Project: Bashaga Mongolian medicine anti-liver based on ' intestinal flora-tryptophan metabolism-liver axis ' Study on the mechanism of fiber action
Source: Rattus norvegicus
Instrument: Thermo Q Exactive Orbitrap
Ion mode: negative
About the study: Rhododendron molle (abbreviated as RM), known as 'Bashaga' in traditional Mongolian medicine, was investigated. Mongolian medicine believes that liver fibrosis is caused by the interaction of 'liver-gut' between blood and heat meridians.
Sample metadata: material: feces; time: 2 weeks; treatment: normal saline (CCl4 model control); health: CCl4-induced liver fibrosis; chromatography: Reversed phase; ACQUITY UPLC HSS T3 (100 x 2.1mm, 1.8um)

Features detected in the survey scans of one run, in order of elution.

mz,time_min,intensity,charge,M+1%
450.1479,9.44,1.1e5,-,-
478.0926,9.44,9.3e4,-,-
472.8336,9.44,7.9e4,-,-
380.1300,9.44,6.6e4,-,-
417.3015,9.44,3.1e4,-,-
208.8245,9.44,2.8e4,-,-
337.8614,9.44,2.7e4,-,-
283.2278,9.48,2.2e5,-,-
222.8295,9.48,1.5e5,-,-
411.8810,9.48,9.7e4,-,-
255.8221,9.48,9.7e4,-,-
512.3701,9.48,7.5e4,-,-
358.8411,9.48,5.7e4,-,-
297.7332,9.48,5.1e4,-,-
206.8241,9.48,2.9e4,-,-
375.8316,9.48,2.8e4,-,-
257.8566,9.48,2.7e4,-,-
212.8842,9.48,2.7e4,-,-
413.3063,9.52,2.8e5,-,-
129.9352,9.52,1.5e5,-,-
242.8873,9.52,8.9e4,-,-
663.3564,9.52,6.5e4,-,-
246.8639,9.52,5.6e4,-,-
389.9216,9.52,4.4e4,-,-
481.3535,9.52,4.3e4,-,-
165.8935,9.52,3.8e4,-,-
174.9255,9.52,3.0e4,-,-
297.8270,9.52,3.0e4,-,-
471.3252,9.52,2.8e4,-,-
120.8976,9.52,2.7e4,-,-
215.8681,9.55,2.6e5,-,-
125.8720,9.55,2.3e5,-,-
217.8651,9.55,1.7e5,-,-
127.8691,9.55,1.4e5,-,-
219.8449,9.55,1.2e5,-,-
225.8969,9.55,1.2e5,-,-
313.2749,9.55,1.2e5,-,-
124.8900,9.55,1.1e5,-,-
307.8560,9.55,9.9e4,-,-
209.8332,9.55,9.6e4,-,-
447.3478,9.55,8.3e4,-,-
157.8620,9.55,8.2e4,-,-
216.8762,9.55,6.3e4,-,-
159.8591,9.55,5.4e4,-,-
514.1710,9.55,5.0e4,-,-
435.3120,9.55,5.0e4,-,-
252.9162,9.55,4.9e4,-,-
324.8462,9.55,4.7e4,-,-
417.9164,9.55,4.1e4,-,-
259.8777,9.55,3.4e4,-,-
441.2674,9.55,3.4e4,-,-
249.8486,9.55,3.2e4,-,-
219.8623,9.55,3.2e4,-,-
367.9064,9.55,2.7e4,-,-
173.9253,9.59,2.6e5,-,-
205.8391,9.59,2.5e5,-,-
207.8362,9.59,2.4e5,-,-
163.8965,9.59,1.5e5,-,-
224.8265,9.59,1.3e5,-,-
221.8421,9.59,1.0e5,-,-
161.8489,9.59,8.9e4,-,-
119.9064,9.59,8.7e4,-,-
290.8538,9.59,5.3e4,-,-
244.0043,9.59,4.3e4,-,-
116.9239,9.59,4.2e4,-,-
504.1336,9.59,3.9e4,-,-
384.7664,9.59,3.8e4,-,-
229.8740,9.59,3.7e4,-,-
236.8168,9.59,3.4e4,-,-
235.8198,9.59,3.1e4,-,-
334.8635,9.59,3.1e4,-,-
203.8442,9.59,2.9e4,-,-
403.2855,9.62,4.8e5,-,-
433.3326,9.62,2.1e5,1,29
611.4882,9.62,7.5e4,-,-
494.1063,9.62,6.1e4,-,-
471.3480,9.62,5.1e4,-,-
609.4722,9.62,3.9e4,-,-
427.2829,9.66,2.0e5,-,-
455.3167,9.66,1.9e5,-,-
505.1539,9.66,1.6e5,-,-
498.3447,9.66,8.1e4,-,-
593.3695,9.66,5.9e4,-,-
537.2447,9.66,4.3e4,-,-
477.3582,9.66,3.1e4,-,-
471.3115,9.69,4.6e5,-,-
547.3489,9.69,4.3e5,1,37
488.1638,9.69,4.1e5,-,-
430.1453,9.69,2.7e5,-,-
436.1922,9.69,2.4e5,-,-
518.1048,9.69,2.4e5,-,-
498.1924,9.69,2.2e5,-,-
149.9935,9.69,1.9e5,-,-
553.1201,9.69,1.9e5,-,-
464.0558,9.69,1.5e5,-,-
452.2784,9.69,1.4e5,1,24
420.1164,9.69,1.1e5,-,-
467.3377,9.69,1.0e5,-,-
413.1238,9.69,9.5e4,-,-
411.1268,9.69,8.6e4,-,-
